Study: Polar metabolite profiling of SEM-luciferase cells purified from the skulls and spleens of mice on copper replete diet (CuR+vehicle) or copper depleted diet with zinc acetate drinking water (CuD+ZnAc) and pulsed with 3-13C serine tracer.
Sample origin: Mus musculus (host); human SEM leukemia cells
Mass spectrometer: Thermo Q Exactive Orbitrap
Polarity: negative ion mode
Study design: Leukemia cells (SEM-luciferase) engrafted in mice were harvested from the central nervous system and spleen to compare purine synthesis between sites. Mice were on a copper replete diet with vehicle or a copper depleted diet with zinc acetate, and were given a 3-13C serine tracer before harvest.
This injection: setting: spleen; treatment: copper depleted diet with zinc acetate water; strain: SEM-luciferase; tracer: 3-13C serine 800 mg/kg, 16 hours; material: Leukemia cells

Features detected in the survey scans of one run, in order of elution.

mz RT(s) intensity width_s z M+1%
186.965 167 5.9e5 10 - -
448.920 169 2.9e6 15 1 20
143.967 169 2.6e6 21 - -
152.983 169 9.6e5 7 - -
169.988 170 1.6e6 15 - -
167.959 170 1.2e6 11 - -
183.067 170 1.0e6 9 - -
140.972 170 9.6e5 11 - -
202.952 170 7.8e5 9 - -
194.007 170 7.1e5 11 - -
154.010 170 7.0e5 7 - -
414.921 171 1.3e6 20 - -
110.987 171 8.6e5 10 - -
287.998 172 2.8e6 16 - -
116.964 172 2.0e6 15 - -
213.963 172 1.3e6 10 - -
430.929 173 2.8e6 32 - -
185.961 173 2.6e6 18 - -
844.898 173 2.4e6 15 - -
190.970 173 2.3e6 15 - -
137.978 173 1.9e6 19 - -
187.948 173 1.9e6 17 - -
143.959 173 1.9e6 17 - -
404.930 173 9.6e5 9 - -
127.968 173 8.4e5 13 - -
854.888 174 3.1e6 14 - -
290.980 174 3.0e6 17 - -
199.949 174 2.5e6 19 - -
384.944 174 2.4e6 21 - -
275.988 174 2.3e6 16 - -
856.885 174 1.3e6 11 - -
105.022 175 2.3e6 33 - -
110.993 177 2.9e6 16 - -
139.964 177 2.2e6 15 - -
155.963 177 2.1e6 18 - -
80.980 177 1.9e6 23 - -
107.014 177 1.4e6 13 - -
383.952 178 3.2e6 19 - -
170.980 178 2.1e6 11 - -
231.955 178 1.6e6 15 - -
291.950 178 1.4e6 17 - -
111.986 179 3.2e6 44 - -
139.981 180 3.4e6 26 - -
181.992 180 2.4e6 8 - -
83.991 180 1.9e6 16 - -
91.717 181 2.1e6 9 - -
147.015 181 2.1e6 11 - -
192.979 183 2.1e6 19 - -
189.979 183 2.0e6 17 - -
184.979 183 1.7e6 17 - -
168.046 186 3.6e6 37 - -
108.995 186 2.8e6 15 - -
219.983 186 2.0e6 22 - -
98.991 187 3.0e6 40 - -
490.504 187 2.3e6 8 - -
257.956 188 3.5e6 8 - -
247.978 188 2.5e6 14 - -
205.982 188 2.2e6 9 - -
169.988 189 3.1e6 13 - -
197.982 189 2.8e6 15 - -
394.753 190 3.0e6 11 - -
618.958 190 2.5e6 9 - -
176.984 190 1.8e6 14 - -
109.983 191 3.4e6 37 - -
111.990 191 2.8e6 25 - -
261.990 191 2.7e6 25 - -
263.972 193 2.6e6 8 - -
178.988 193 2.3e6 18 - -
241.974 193 2.2e6 17 - -
310.978 195 2.4e6 7 - -
395.177 196 3.4e6 26 - -
217.982 196 2.5e6 20 - -
201.997 196 2.4e6 24 - -
91.717 197 2.1e6 10 - -
170.010 198 3.3e6 18 - -
199.991 198 2.6e6 22 - -
78.906 198 1.8e6 18 - -
139.023 200 3.4e6 60 - -
220.974 201 2.4e6 9 - -
379.008 203 3.5e6 7 - -
147.020 203 2.9e6 15 - -
147.015 203 2.5e6 15 - -
197.983 204 3.5e6 11 - -
153.990 204 2.3e6 33 - -
154.003 206 3.1e6 13 - -
219.983 206 2.9e6 9 - -
261.990 209 2.9e6 44 - -
192.979 210 3.1e6 40 - -
170.992 210 3.0e6 10 - -
88.107 210 3.0e6 23 - -
214.995 210 2.7e6 16 - -
618.957 211 2.9e6 8 - -
128.035 212 3.1e6 26 - -
156.001 213 3.3e6 16 - -
95.014 219 2.7e6 25 - -
111.986 219 2.0e6 14 - -
168.046 221 3.4e6 6 - -
177.002 221 2.4e6 18 - -
105.022 222 2.4e6 10 - -
91.717 224 3.6e6 56 - -
